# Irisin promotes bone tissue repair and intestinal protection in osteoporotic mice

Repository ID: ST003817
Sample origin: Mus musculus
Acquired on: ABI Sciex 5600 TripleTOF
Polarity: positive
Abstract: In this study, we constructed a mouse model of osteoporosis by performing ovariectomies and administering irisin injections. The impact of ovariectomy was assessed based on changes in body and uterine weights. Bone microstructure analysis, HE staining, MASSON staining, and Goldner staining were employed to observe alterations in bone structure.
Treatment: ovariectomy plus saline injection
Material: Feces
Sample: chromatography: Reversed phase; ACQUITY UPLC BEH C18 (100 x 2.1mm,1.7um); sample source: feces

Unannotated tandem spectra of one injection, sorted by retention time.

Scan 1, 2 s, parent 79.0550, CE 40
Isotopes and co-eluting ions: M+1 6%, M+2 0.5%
m/z & I(rel) (%) \\
51.024 & 4 \\
53.039 & 19 \\
56.966 & 38 \\
61.011 & 30 \\
62.019 & 7 \\
63.999 & 100 \\
67.510 & 3 \\
68.973 & 3 \\
68.976 & 3 \\
76.516 & 4 \\
77.039 & 7 \\
79.055 & 58 \\

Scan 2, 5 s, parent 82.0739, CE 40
m/z & I(rel) (%) \\
54.043 & 3 \\
55.055 & 4 \\
56.966 & 100 \\
71.030 & 10 \\
79.018 & 3 \\
80.035 & 2 \\
80.058 & 17 \\
82.074 & 23 \\

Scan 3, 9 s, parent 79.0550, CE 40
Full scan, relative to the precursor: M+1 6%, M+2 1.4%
m/z & I(rel) (%) \\
51.024 & 3 \\
53.039 & 19 \\
56.966 & 35 \\
61.011 & 29 \\
62.019 & 8 \\
62.991 & 4 \\
63.999 & 100 \\
67.511 & 5 \\
68.973 & 4 \\
76.516 & 4 \\
77.014 & 3 \\
77.039 & 7 \\
79.055 & 61 \\

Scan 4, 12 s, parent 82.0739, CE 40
m/z & I(rel) (%) \\
54.043 & 3 \\
55.055 & 4 \\
56.966 & 100 \\
71.030 & 11 \\
79.018 & 3 \\
80.035 & 2 \\
80.058 & 18 \\
82.074 & 24 \\

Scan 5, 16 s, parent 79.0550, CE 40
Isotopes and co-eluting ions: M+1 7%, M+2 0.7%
m/z & I(rel) (%) \\
51.024 & 4 \\
53.039 & 18 \\
56.966 & 35 \\
61.012 & 30 \\
62.019 & 7 \\
62.991 & 4 \\
63.999 & 100 \\
67.510 & 6 \\
68.977 & 4 \\
76.516 & 4 \\
77.014 & 4 \\
77.039 & 7 \\
79.055 & 57 \\

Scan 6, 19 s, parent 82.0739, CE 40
m/z & I(rel) (%) \\
54.043 & 2 \\
55.055 & 3 \\
56.966 & 100 \\
71.030 & 10 \\
79.018 & 3 \\
80.035 & 3 \\
80.058 & 17 \\
82.074 & 23 \\

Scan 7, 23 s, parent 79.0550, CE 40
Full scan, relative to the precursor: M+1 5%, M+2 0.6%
m/z & I(rel) (%) \\
51.024 & 3 \\
53.039 & 20 \\
56.966 & 32 \\
61.011 & 29 \\
62.019 & 8 \\
62.991 & 4 \\
63.999 & 100 \\
67.511 & 5 \\
69.701 & 3 \\
76.516 & 4 \\
77.039 & 6 \\
79.055 & 57 \\

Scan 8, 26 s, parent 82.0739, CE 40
m/z & I(rel) (%) \\
54.043 & 2 \\
55.055 & 4 \\
56.966 & 100 \\
71.030 & 9 \\
79.019 & 2 \\
80.035 & 3 \\
80.058 & 17 \\
82.074 & 22 \\

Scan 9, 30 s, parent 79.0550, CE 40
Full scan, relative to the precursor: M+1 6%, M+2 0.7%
m/z & I(rel) (%) \\
51.024 & 3 \\
53.039 & 18 \\
56.966 & 36 \\
61.012 & 31 \\
62.019 & 8 \\
62.991 & 4 \\
63.999 & 100 \\
67.510 & 4 \\
69.317 & 4 \\
76.516 & 4 \\
77.014 & 3 \\
77.039 & 6 \\
79.055 & 63 \\

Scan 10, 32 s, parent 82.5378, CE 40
m/z & I(rel) (%) \\
54.043 & 2 \\
55.055 & 11 \\
56.966 & 6 \\
62.025 & 5 \\
71.030 & 100 \\
72.029 & 4 \\
80.035 & 28 \\
80.058 & 13 \\

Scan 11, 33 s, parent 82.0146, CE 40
m/z & I(rel) (%) \\
56.966 & 26 \\
62.025 & 6 \\
71.030 & 100 \\
79.055 & 6 \\
80.035 & 27 \\
80.058 & 4 \\
82.014 & 4 \\

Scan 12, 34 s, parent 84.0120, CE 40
m/z & I(rel) (%) \\
56.050 & 3 \\
60.959 & 2 \\
63.023 & 4 \\
72.029 & 100 \\
81.034 & 30 \\
84.012 & 3 \\

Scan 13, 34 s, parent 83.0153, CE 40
m/z & I(rel) (%) \\
62.025 & 6 \\
71.030 & 100 \\
72.029 & 16 \\
80.035 & 25 \\
81.034 & 4 \\

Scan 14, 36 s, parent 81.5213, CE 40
m/z & I(rel) (%) \\
53.039 & 2 \\
56.966 & 46 \\
62.024 & 5 \\
71.030 & 100 \\
79.055 & 10 \\

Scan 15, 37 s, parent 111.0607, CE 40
m/z & I(rel) (%) \\
68.983 & 9 \\
69.070 & 2 \\
69.984 & 40 \\
70.980 & 26 \\
71.029 & 3 \\
81.070 & 3 \\
82.014 & 4 \\
83.015 & 18 \\
84.012 & 10 \\
86.993 & 16 \\
87.994 & 80 \\
88.991 & 42 \\
95.061 & 4 \\
100.025 & 13 \\
101.026 & 65 \\
102.022 & 34 \\
105.004 & 20 \\
106.004 & 100 \\
107.001 & 49 \\

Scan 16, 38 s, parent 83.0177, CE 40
m/z & I(rel) (%) \\
62.024 & 6 \\
71.030 & 100 \\
72.029 & 15 \\
80.035 & 28 \\
81.034 & 5 \\

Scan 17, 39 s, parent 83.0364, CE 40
m/z & I(rel) (%) \\
62.025 & 5 \\
71.030 & 100 \\
72.029 & 14 \\
80.035 & 30 \\
81.034 & 4 \\

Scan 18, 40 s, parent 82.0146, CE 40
m/z & I(rel) (%) \\
56.966 & 12 \\
62.025 & 6 \\
71.030 & 100 \\
80.035 & 31 \\
82.014 & 4 \\

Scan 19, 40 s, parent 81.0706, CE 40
m/z & I(rel) (%) \\
56.966 & 100 \\
79.019 & 2 \\
79.055 & 4 \\
81.070 & 5 \\

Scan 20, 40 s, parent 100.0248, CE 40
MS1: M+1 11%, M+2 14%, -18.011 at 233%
m/z & I(rel) (%) \\
69.090 & 100 \\
81.071 & 22 \\
82.015 & 17 \\
100.025 & 59 \\

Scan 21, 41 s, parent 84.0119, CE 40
m/z & I(rel) (%) \\
60.959 & 3 \\
63.023 & 4 \\
72.029 & 100 \\
81.034 & 27 \\
84.012 & 4 \\

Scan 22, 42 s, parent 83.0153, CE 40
m/z & I(rel) (%) \\
62.024 & 5 \\
71.030 & 100 \\
72.029 & 16 \\
80.035 & 32 \\
81.034 & 5 \\

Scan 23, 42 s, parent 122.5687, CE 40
m/z & I(rel) (%) \\
82.015 & 26 \\
99.138 & 3 \\
100.025 & 100 \\
111.030 & 3 \\
118.035 & 28 \\

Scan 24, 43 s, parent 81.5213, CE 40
m/z & I(rel) (%) \\
56.966 & 68 \\
62.024 & 4 \\
68.995 & 3 \\
71.030 & 100 \\

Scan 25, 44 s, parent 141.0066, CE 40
m/z & I(rel) (%) \\
55.946 & 3 \\
56.965 & 3 \\
58.916 & 2 \\
58.954 & 58 \\
76.965 & 3 \\
99.137 & 4 \\
99.981 & 13 \\
112.966 & 4 \\
114.040 & 3 \\
117.946 & 3 \\
117.991 & 100 \\
118.992 & 7 \\
132.051 & 13 \\
136.001 & 60 \\
137.002 & 5 \\

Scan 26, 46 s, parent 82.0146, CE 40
m/z & I(rel) (%) \\
56.966 & 10 \\
62.025 & 6 \\
71.030 & 100 \\
80.035 & 30 \\
82.014 & 4 \\

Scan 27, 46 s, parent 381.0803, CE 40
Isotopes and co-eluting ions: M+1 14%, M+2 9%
m/z & I(rel) (%) \\
69.466 & 1 \\
381.079 & 100 \\

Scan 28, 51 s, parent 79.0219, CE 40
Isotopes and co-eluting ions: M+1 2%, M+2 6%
m/z & I(rel) (%) \\
61.011 & 25 \\
62.019 & 6 \\
62.991 & 3 \\
63.999 & 84 \\
79.022 & 100 \\

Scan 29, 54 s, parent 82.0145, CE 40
m/z & I(rel) (%) \\
56.966 & 18 \\
62.024 & 4 \\
65.994 & 3 \\
71.030 & 100 \\
80.035 & 28 \\
82.014 & 4 \\

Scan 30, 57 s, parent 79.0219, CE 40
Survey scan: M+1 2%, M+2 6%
m/z & I(rel) (%) \\
61.011 & 26 \\
62.019 & 6 \\
62.991 & 3 \\
63.999 & 85 \\
79.022 & 100 \\

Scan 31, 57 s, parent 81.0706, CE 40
m/z & I(rel) (%) \\
53.039 & 3 \\
56.966 & 7 \\
63.007 & 32 \\
64.015 & 8 \\
64.987 & 4 \\
65.994 & 100 \\
79.055 & 14 \\
81.070 & 16 \\

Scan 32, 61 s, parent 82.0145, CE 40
m/z & I(rel) (%) \\
56.966 & 16 \\
62.025 & 5 \\
65.994 & 4 \\
66.998 & 2 \\
71.030 & 100 \\
79.055 & 6 \\
80.035 & 31 \\
80.058 & 3 \\
82.015 & 4 \\

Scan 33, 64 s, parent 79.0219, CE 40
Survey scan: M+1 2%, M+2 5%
m/z & I(rel) (%) \\
61.011 & 24 \\
62.019 & 6 \\
62.991 & 3 \\
63.999 & 82 \\
79.022 & 100 \\

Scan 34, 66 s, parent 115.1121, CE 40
m/z & I(rel) (%) \\
70.066 & 100 \\

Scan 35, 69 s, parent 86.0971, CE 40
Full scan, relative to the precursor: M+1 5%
m/z & I(rel) (%) \\
69.071 & 9 \\
86.097 & 100 \\

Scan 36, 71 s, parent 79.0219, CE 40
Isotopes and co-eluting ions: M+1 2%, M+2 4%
m/z & I(rel) (%) \\
61.011 & 23 \\
62.019 & 7 \\
62.991 & 3 \\
63.999 & 86 \\
79.022 & 100 \\

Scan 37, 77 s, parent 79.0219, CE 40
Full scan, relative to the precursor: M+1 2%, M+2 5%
m/z & I(rel) (%) \\
61.011 & 24 \\
62.019 & 6 \\
62.991 & 3 \\
63.999 & 83 \\
79.022 & 100 \\

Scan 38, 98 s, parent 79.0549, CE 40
m/z & I(rel) (%) \\
61.011 & 30 \\
62.019 & 7 \\
62.991 & 3 \\
63.999 & 100 \\
79.055 & 2 \\

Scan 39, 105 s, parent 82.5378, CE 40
m/z & I(rel) (%) \\
53.039 & 4 \\
54.043 & 6 \\
55.055 & 36 \\
56.966 & 7 \\
62.025 & 6 \\
71.030 & 100 \\
72.029 & 4 \\
80.035 & 29 \\
80.058 & 37 \\

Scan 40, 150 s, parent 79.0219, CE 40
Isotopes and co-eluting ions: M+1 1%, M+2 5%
m/z & I(rel) (%) \\
61.011 & 24 \\
62.019 & 6 \\
62.991 & 3 \\
63.999 & 81 \\
67.780 & 2 \\
79.022 & 100 \\

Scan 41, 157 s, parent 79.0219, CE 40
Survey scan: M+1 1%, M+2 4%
m/z & I(rel) (%) \\
61.011 & 22 \\
62.019 & 6 \\
62.991 & 3 \\
63.999 & 78 \\
79.022 & 100 \\

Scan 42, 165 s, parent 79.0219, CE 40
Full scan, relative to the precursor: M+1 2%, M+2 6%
m/z & I(rel) (%) \\
61.011 & 23 \\
62.019 & 6 \\
62.991 & 3 \\
63.999 & 83 \\
79.022 & 100 \\

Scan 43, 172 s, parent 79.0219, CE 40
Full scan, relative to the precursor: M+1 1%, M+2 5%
m/z & I(rel) (%) \\
61.011 & 23 \\
62.019 & 6 \\
62.991 & 3 \\
63.999 & 78 \\
79.022 & 100 \\

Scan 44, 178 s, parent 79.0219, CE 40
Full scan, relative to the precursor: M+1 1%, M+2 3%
m/z & I(rel) (%) \\
61.011 & 23 \\
62.019 & 6 \\
62.991 & 3 \\
63.999 & 80 \\
79.022 & 100 \\

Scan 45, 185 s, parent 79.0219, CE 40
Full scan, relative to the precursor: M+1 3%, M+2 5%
m/z & I(rel) (%) \\
61.011 & 24 \\
62.019 & 6 \\
62.991 & 3 \\
63.999 & 80 \\
79.022 & 100 \\

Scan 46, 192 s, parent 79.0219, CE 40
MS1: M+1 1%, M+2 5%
m/z & I(rel) (%) \\
61.011 & 24 \\
62.019 & 6 \\
62.991 & 3 \\
63.999 & 77 \\
79.022 & 100 \\

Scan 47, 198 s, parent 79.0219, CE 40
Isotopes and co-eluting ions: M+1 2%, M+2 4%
m/z & I(rel) (%) \\
61.011 & 22 \\
62.019 & 6 \\
62.991 & 3 \\
63.999 & 80 \\
79.022 & 100 \\

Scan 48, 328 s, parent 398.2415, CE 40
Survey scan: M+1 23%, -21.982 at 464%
m/z & I(rel) (%) \\
55.055 & 1 \\
81.071 & 1 \\
93.071 & 1 \\
95.086 & 1 \\
105.071 & 1 \\
107.086 & 1 \\
119.086 & 1 \\
159.117 & 1 \\
184.074 & 1 \\
313.175 & 1 \\
398.241 & 100 \\

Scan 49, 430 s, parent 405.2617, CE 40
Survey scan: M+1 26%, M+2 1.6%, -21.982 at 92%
m/z & I(rel) (%) \\
67.055 & 1 \\
81.070 & 1 \\
83.011 & 1 \\
86.097 & 2 \\
125.000 & 1 \\
127.037 & 1 \\
155.069 & 1 \\
171.062 & 1 \\
184.074 & 2 \\
293.137 & 2 \\
321.228 & 1 \\
405.262 & 100 \\

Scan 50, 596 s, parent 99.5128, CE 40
m/z & I(rel) (%) \\
53.039 & 4 \\
55.055 & 100 \\
71.061 & 4 \\
81.071 & 4 \\
83.086 & 3 \\

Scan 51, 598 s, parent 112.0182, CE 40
m/z & I(rel) (%) \\
58.066 & 100 \\
67.055 & 3 \\
70.029 & 2 \\
70.066 & 2 \\
84.081 & 4 \\
89.003 & 22 \\
98.008 & 13 \\
